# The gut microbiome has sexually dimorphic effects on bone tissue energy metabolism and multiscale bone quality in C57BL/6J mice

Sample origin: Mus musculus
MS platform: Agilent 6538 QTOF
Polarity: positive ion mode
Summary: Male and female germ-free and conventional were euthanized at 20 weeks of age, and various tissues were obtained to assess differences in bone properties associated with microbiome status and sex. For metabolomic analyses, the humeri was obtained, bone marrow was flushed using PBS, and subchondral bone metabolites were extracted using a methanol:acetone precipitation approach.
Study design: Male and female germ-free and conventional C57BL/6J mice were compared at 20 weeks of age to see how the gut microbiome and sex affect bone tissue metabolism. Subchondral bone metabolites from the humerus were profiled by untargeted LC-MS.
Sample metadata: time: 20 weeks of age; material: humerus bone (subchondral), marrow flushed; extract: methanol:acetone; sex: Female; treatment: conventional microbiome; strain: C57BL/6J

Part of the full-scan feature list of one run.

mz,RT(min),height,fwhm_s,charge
938.778,23.82,2.9e3,20,-
175.030,23.82,2.9e3,29,-
1032.761,23.84,6.1e3,87,-
1100.747,23.84,5.8e3,82,-
1314.733,23.84,4.3e3,63,-
966.772,23.84,3.6e3,52,-
1084.777,23.84,3.5e3,65,-
298.965,23.84,3.0e3,20,-
1016.788,23.86,4.2e3,79,-
567.882,23.86,3.1e3,31,-
940.806,23.86,3.0e3,15,-
1043.790,23.86,3.0e3,16,-
1008.793,23.86,2.4e3,41,-
1220.750,23.86,2.2e3,15,-
1178.759,23.89,8.2e3,72,-
431.913,23.89,3.6e3,102,-
1304.707,23.89,2.8e3,42,-
1372.691,23.89,2.6e3,25,-
124.222,23.89,2.1e3,11,-
880.816,23.91,4.8e3,91,-
162.992,23.91,4.6e3,11,-
703.855,23.91,4.1e3,76,-
437.183,24.05,3.2e3,20,-
404.905,24.07,5.6e3,27,-
162.996,24.11,3.9e3,8,-
447.901,24.16,2.7e3,11,-
490.861,24.16,2.6e3,22,-
1127.763,24.16,2.2e3,14,-
166.133,24.18,6.6e3,11,-
254.244,24.25,2.6e3,14,-
176.035,24.25,2.2e3,8,-
331.204,24.30,2.4e3,18,-
200.945,24.34,7.3e3,10,-
268.257,24.36,2.6e3,10,-
938.768,24.36,2.0e3,12,-
389.243,24.39,2.4e3,23,-
162.996,24.45,5.5e3,26,-
447.894,24.45,3.0e3,52,-
124.183,24.45,1.9e3,22,-
420.875,24.48,7.1e3,15,-
540.887,24.55,5.7e3,23,-
786.826,24.61,2.1e3,8,-
422.875,24.66,2.4e3,19,-
490.861,24.66,1.9e3,8,-
296.289,24.70,2.3e3,8,-
268.257,24.73,2.6e3,18,-
126.969,24.77,1.9e3,10,-
922.800,24.82,2.0e3,11,-
312.033,24.84,2.5e3,34,-
